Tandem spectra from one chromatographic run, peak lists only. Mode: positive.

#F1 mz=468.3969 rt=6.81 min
95.0838, 220; 97.0681, 293; 121.0973, 194
131.0746, 199; 133.0828, 225; 170.1965, 214
176.0997, 220; 177.1118, 267; 221.1463, 256
239.1536, 199; 264.9355, 214; 265.1622, 282
283.1677, 235; 301.2743, 277; 307.0911, 178
326.1252, 194; 334.3161, 199; 353.1744, 256
408.3123, 293; 418.7047, 251; 427.2072, 230
442.2452, 194; 451.3633, 999; 451.4011, 188
452.3642, 282; 465.3007, 183; 466.8075, 241
468.3932, 434

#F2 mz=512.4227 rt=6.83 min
95.0858, 432; 101.0941, 390; 103.0692, 381
124.0807, 525; 133.0849, 974; 135.1238, 356
146.1131, 415; 177.1130, 779; 188.0961, 483
228.1386, 305; 247.0569, 330; 257.2592, 356
278.1340, 356; 297.1774, 449; 326.2546, 364
333.0787, 432; 374.0665, 593; 404.0401, 356
413.2780, 330; 471.2307, 398; 473.0887, 372
478.2325, 339; 482.2854, 381; 490.2225, 432
495.3775, 999; 497.4123, 347; 501.7861, 390
509.3112, 372

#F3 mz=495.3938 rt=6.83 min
89.0586, 312; 97.1053, 312; 103.0793, 453
109.1006, 367; 117.0870, 414; 153.0836, 312
175.1352, 312; 177.1218, 336; 207.1078, 375
213.2164, 320; 221.1405, 343; 222.1501, 328
239.1506, 382; 245.1601, 304; 257.2414, 624
301.2813, 999; 327.1964, 476; 339.2734, 312
356.8427, 320; 360.7299, 320; 362.9333, 304
383.1829, 351; 408.1638, 445; 414.2852, 336
451.3581, 343; 459.2934, 312; 492.8050, 406
493.3132, 843

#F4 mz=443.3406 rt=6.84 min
112.1185, 136; 114.0832, 156; 115.1072, 226
125.0640, 218; 147.0762, 144; 172.9315, 230
175.1115, 177; 175.1326, 173; 179.1449, 181
184.1190, 169; 233.0608, 181; 254.0954, 169
263.0680, 156; 289.2199, 156; 302.6982, 181
308.1928, 156; 311.1569, 214; 337.2180, 214
376.7560, 173; 383.1868, 169; 385.1792, 140
386.1744, 181; 409.7683, 169; 422.2484, 210
422.7675, 173; 423.3238, 169; 441.2924, 140
443.3372, 999

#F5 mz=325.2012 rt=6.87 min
77.0003, 151; 97.0976, 151; 98.9780, 127
99.0473, 130; 107.0829, 119; 124.0521, 113
133.1020, 163; 137.1356, 116; 137.9052, 107
151.1437, 127; 163.1142, 107; 176.8951, 127
197.0897, 145; 207.1709, 127; 237.2265, 181
263.2361, 119; 267.2000, 145; 267.2758, 127
271.3246, 116; 281.2338, 104; 285.2731, 160
296.1810, 125; 306.6869, 133; 313.7091, 145
319.7112, 113; 323.2408, 136; 323.2805, 113
325.1977, 999

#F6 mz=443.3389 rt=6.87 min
87.0398, 169; 95.0839, 186; 97.0623, 173
97.1015, 212; 133.1020, 190; 161.0912, 216
161.1316, 164; 175.0091, 186; 175.0722, 169
175.1169, 229; 190.9571, 160; 210.1152, 221
243.0972, 151; 256.1889, 242; 258.1630, 229
263.2264, 173; 269.0398, 195; 281.1838, 255
309.2798, 212; 351.6964, 203; 375.1947, 225
380.3508, 242; 385.1985, 147; 397.2182, 156
400.1964, 177; 405.3407, 186; 417.7415, 298
443.3351, 999

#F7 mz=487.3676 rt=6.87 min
89.0588, 772; 90.9776, 817; 173.0913, 969
177.0882, 711; 189.0165, 606; 191.1303, 575
199.1386, 999; 226.9569, 742; 234.1705, 560
241.1107, 606; 271.1314, 606; 301.1056, 515
352.8871, 711; 353.1711, 575; 373.1098, 606
405.2286, 545; 419.2589, 545; 420.2082, 697
421.2156, 530; 421.3014, 666; 424.9051, 666
428.2072, 515; 429.7393, 697; 453.3044, 984
459.3535, 515; 470.3423, 772; 484.3013, 908
485.2515, 863

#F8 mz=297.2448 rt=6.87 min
124.1163, 757; 151.1168, 500; 158.9630, 560
232.9396, 530; 255.2286, 666; 257.2499, 363
258.2524, 257; 270.8892, 500; 275.2663, 636
276.1414, 590; 281.2238, 636; 283.1279, 303
285.2029, 999; 295.1688, 560

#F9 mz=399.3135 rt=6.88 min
97.0956, 155; 116.1123, 144; 162.9847, 133
165.1626, 126; 196.0887, 101; 212.1581, 111
230.1798, 104; 257.1798, 36; 263.8817, 97
283.1246, 158; 283.2317, 47; 313.1388, 216
335.2966, 151; 346.1653, 22; 351.1410, 108
352.3121, 137; 380.2073, 162; 381.3287, 111
397.2856, 216; 397.3847, 155; 399.3093, 999

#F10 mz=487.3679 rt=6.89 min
90.9776, 929; 151.0704, 719; 188.1017, 824
191.1193, 877; 226.9509, 841; 239.1293, 999
242.1648, 877; 243.1654, 649; 259.2761, 736
261.2266, 824; 310.9082, 631; 315.0737, 701
352.1964, 631; 359.2965, 824; 361.2291, 999
369.2289, 736; 389.7039, 789; 410.8242, 649
415.8415, 894; 443.8490, 841; 453.3305, 999
466.2455, 736; 470.0405, 631; 479.4776, 771
484.8573, 841; 485.2427, 911; 485.3084, 947
485.3805, 649

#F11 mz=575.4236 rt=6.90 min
98.9859, 666; 176.1210, 943; 178.1059, 694
184.0706, 610; 187.0259, 583; 200.1445, 541
217.7559, 500; 222.1562, 513; 235.9082, 610
253.1203, 708; 277.1336, 500; 297.2189, 804
297.2449, 763; 374.2169, 527; 384.2117, 722
413.3553, 513; 416.3080, 555; 439.2650, 763
461.4956, 513; 476.2954, 513; 505.2896, 624
541.3364, 513; 557.3322, 513; 564.3209, 777
564.9021, 763; 564.9730, 777; 565.4930, 999
573.9043, 652

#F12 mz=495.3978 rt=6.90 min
89.0579, 623; 99.1344, 623; 113.1274, 505
133.0857, 823; 151.1461, 482; 153.0862, 623
159.0683, 658; 177.1145, 482; 178.1192, 552
213.2109, 611; 226.9479, 505; 233.0641, 517
257.2500, 987; 257.2755, 552; 267.2195, 740
302.0345, 611; 309.2099, 505; 313.2162, 447
327.1979, 752; 352.9619, 447; 365.2237, 952
383.1833, 470; 395.2193, 799; 419.1693, 470
429.3149, 540; 472.2505, 705; 487.3345, 658
495.3906, 999

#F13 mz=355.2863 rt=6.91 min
139.0800, 779; 153.1625, 728; 175.1485, 508
179.1371, 728; 184.1975, 542; 202.2148, 406
211.2525, 999; 249.9066, 694; 251.1436, 762
263.0801, 931; 271.2690, 677; 273.0044, 474
295.2201, 677; 295.2714, 440; 313.2831, 356
314.1355, 559; 331.3074, 508; 331.3429, 830
332.3051, 999; 333.3368, 711; 338.3404, 440
340.6891, 237; 351.9016, 373; 353.2545, 948
353.3131, 186

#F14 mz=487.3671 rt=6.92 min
89.0605, 186; 103.0732, 134; 164.9248, 88
171.1057, 142; 200.1442, 137; 206.0987, 126
223.0935, 112; 236.1981, 110; 247.0911, 104
277.0802, 107; 282.2014, 101; 289.1386, 126
302.8953, 71; 355.2103, 104; 421.2395, 82
422.8532, 74; 424.3471, 71; 425.3226, 131
425.7534, 164; 426.2459, 150; 429.2812, 126
461.7898, 131; 470.3416, 101; 471.3125, 93
476.7679, 129; 485.1193, 134; 485.3227, 96
487.3608, 999

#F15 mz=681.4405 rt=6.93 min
122.0621, 220; 144.0793, 175; 163.1368, 186
179.1501, 179; 184.0793, 220; 211.0845, 198
213.1321, 201; 235.1280, 171; 279.2361, 171
295.1957, 198; 386.3541, 168; 396.2314, 175
447.2525, 168; 469.1908, 175; 513.3581, 168
519.3137, 168; 567.8638, 198; 572.3414, 257
626.3229, 168; 655.9844, 261; 661.3330, 190
663.3648, 250; 665.4203, 194; 667.4378, 224
678.7883, 171; 679.1614, 209; 679.4191, 425
681.4359, 999

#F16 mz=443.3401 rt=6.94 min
148.1224, 478; 157.0831, 608; 187.1319, 594
191.1852, 565; 203.9235, 434; 235.2001, 637
243.1746, 565; 255.1536, 955; 299.2174, 507
300.2227, 681; 305.1841, 507; 305.9071, 767
312.9698, 652; 362.8824, 681; 365.1779, 478
377.3045, 492; 395.2033, 536; 403.6767, 782
404.2202, 492; 407.1000, 709; 409.2680, 869
419.8208, 536; 423.3241, 449; 430.2381, 709
433.7638, 999; 437.2290, 652; 440.2698, 652
441.3428, 724

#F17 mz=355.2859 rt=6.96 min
95.0801, 100; 113.0724, 105; 117.0732, 134
123.1081, 108; 125.0730, 121; 161.1342, 152
180.1740, 129; 197.1148, 139; 213.1238, 121
216.9350, 166; 218.9195, 116; 226.9474, 118
245.1572, 100; 254.1496, 113; 264.2372, 110
283.2551, 145; 288.9063, 229; 288.9305, 110
297.7059, 134; 313.2901, 202; 331.2987, 308
332.3173, 113; 339.2188, 100; 349.1205, 116
353.1562, 105; 353.2811, 223; 353.6758, 103
355.2858, 999

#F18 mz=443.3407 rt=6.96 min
115.9644, 106; 125.0552, 72; 177.1174, 80
187.1483, 76; 189.0493, 93; 189.0903, 83
213.1586, 87; 220.9397, 83; 233.1248, 123
253.2437, 99; 255.2349, 91; 272.9419, 106
288.9193, 83; 299.1625, 95; 329.1889, 91
329.2575, 87; 352.2038, 102; 361.1761, 95
375.2332, 78; 385.1985, 74; 394.2118, 66
397.1984, 91; 398.9164, 68; 399.2317, 95
414.1036, 72; 441.1592, 89; 441.3430, 68
443.3357, 999

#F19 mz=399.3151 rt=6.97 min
152.0815, 821; 156.9860, 767; 165.1217, 428
166.0609, 964; 185.0811, 482; 228.1328, 571
259.1512, 589; 262.9167, 517; 282.9105, 856
297.2292, 749; 327.2075, 642; 341.6699, 767
341.8904, 749; 344.3400, 535; 357.1549, 838
357.7038, 999; 397.2361, 982; 397.3174, 660

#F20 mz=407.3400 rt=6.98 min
89.0606, 210; 177.1624, 310; 184.1354, 164
196.0275, 257; 210.1930, 315; 224.9064, 263
242.8058, 228; 243.1592, 263; 295.2577, 76
325.2670, 263; 330.2000, 228; 338.3330, 152
341.2583, 117; 358.3171, 146; 361.3462, 228
367.1835, 76; 368.2284, 222; 388.7192, 123
390.1673, 117; 395.2469, 292; 405.2606, 152
405.3070, 216; 407.3419, 999

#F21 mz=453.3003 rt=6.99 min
97.0995, 708; 117.0936, 563; 133.0882, 999
137.1285, 708; 144.0771, 581; 195.1041, 817
210.1209, 817; 217.1195, 853; 224.9182, 926
271.2787, 762; 283.1847, 690; 313.2724, 636
317.2057, 599; 327.2109, 581; 339.2590, 581
351.7000, 636; 358.3207, 563; 371.2375, 581
397.3172, 581; 414.2653, 690; 415.7602, 744
429.2776, 962; 431.2369, 636; 433.3332, 617
434.3231, 799; 439.1647, 654; 451.2488, 672
451.2953, 636

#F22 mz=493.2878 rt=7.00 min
89.0606, 418; 97.1074, 550; 177.1146, 428
187.1401, 612; 205.1180, 377; 210.1093, 500
226.9538, 408; 245.1602, 428; 252.1593, 479
288.9191, 387; 303.2937, 459; 325.1709, 520
327.1930, 398; 331.2884, 377; 333.0680, 459
343.1158, 398; 360.8926, 387; 407.2204, 438
413.3242, 999; 417.2496, 520; 427.2323, 469
448.5240, 591; 451.3755, 408; 473.8246, 408
490.2932, 489; 491.2707, 550; 491.3019, 459
491.3770, 398

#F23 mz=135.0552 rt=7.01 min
102.6357, 149; 121.6298, 176; 123.5431, 156
132.9437, 173; 135.0550, 999

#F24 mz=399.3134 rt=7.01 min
149.0946, 103; 161.0988, 165; 161.1366, 178
176.1447, 72; 239.2000, 162; 244.9330, 115
294.1924, 178; 301.2194, 119; 303.1830, 153
311.2847, 162; 319.2811, 109; 320.1593, 56
339.2517, 140; 352.3120, 84; 374.2553, 50
379.2075, 162; 382.2340, 172; 397.1969, 144
397.2895, 94; 397.3252, 100; 399.3111, 999

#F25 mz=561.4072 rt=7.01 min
111.0683, 117; 133.0871, 187; 145.1234, 140
163.9356, 120; 215.1491, 135; 235.1239, 125
285.1660, 154; 287.8453, 135; 313.2725, 135
315.1866, 114; 333.2096, 117; 335.2965, 114
347.1168, 161; 375.2408, 120; 386.2959, 109
390.2654, 135; 424.9254, 104; 447.9010, 114
487.9887, 135; 514.3188, 104; 539.0056, 143
543.9443, 154; 547.9821, 138; 549.9297, 154
558.0458, 117; 558.3512, 112; 559.0234, 125
559.2869, 999

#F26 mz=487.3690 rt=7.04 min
115.0303, 592; 213.0740, 660; 229.0675, 711
236.1523, 999; 238.9168, 660; 249.1428, 626
257.0709, 796; 261.1490, 660; 274.1913, 525
301.1499, 542; 303.1548, 559; 310.8130, 508
362.1702, 948; 374.7897, 559; 375.8376, 711
381.0990, 847; 399.1739, 677; 407.3242, 728
409.2208, 660; 410.2231, 643; 434.2065, 931
441.1668, 525; 453.2274, 643; 464.8802, 626
468.6868, 559; 472.1848, 762; 485.3154, 592
485.3538, 677

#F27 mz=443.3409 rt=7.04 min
106.0562, 168; 125.1329, 184; 147.1147, 160
159.1182, 217; 175.1140, 119; 246.0700, 176
268.2082, 156; 287.8010, 143; 329.2497, 135
341.3238, 184; 349.3912, 147; 367.1753, 123
376.2155, 192; 397.1921, 98; 400.0087, 225
401.2028, 119; 409.7520, 156; 412.2354, 184
425.3144, 168; 437.2326, 139; 437.8649, 115
440.1190, 94; 440.3694, 70; 441.2347, 78
441.2655, 111; 441.3255, 229; 443.3370, 999

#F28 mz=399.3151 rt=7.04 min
135.0821, 476; 194.9289, 333; 231.0522, 251
251.1715, 68; 296.2968, 353; 303.2864, 272
315.1579, 251; 317.2867, 238; 339.3208, 217
352.3315, 299; 353.3761, 258; 355.8101, 224
356.2566, 238; 365.7363, 340; 381.2582, 272
397.3013, 251; 397.4792, 82; 399.3102, 999

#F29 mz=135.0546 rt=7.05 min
93.0066, 261; 98.0008, 243; 107.8618, 137
115.9619, 183; 126.0665, 247; 135.0530, 999

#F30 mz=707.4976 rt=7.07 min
124.0760, 214; 135.1120, 193; 156.9456, 207
173.1273, 178; 284.2926, 153; 292.8492, 251
327.3179, 200; 429.2928, 178; 502.1992, 218
505.3146, 156; 519.3263, 167; 548.2970, 156
618.9481, 218; 646.4376, 182; 659.0732, 185
661.4084, 203; 666.5583, 196; 667.4262, 207
667.6523, 214; 697.1310, 258; 703.4037, 178
703.9682, 164; 704.0895, 207; 704.4115, 156
704.6860, 261; 704.7894, 200; 705.4249, 233
707.4915, 999

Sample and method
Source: Homo sapiens
MS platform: maXis
Sample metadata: material: swab of mobile phone surface; method: C18 reverse phase, ESI positive, maXis; extract: ethanol-water (1:1)
Title: Trace detection of skin molecules on objects Volunteers 12-39 MS/MS Data
Keywords: Skin, Phone, traces.
Accession: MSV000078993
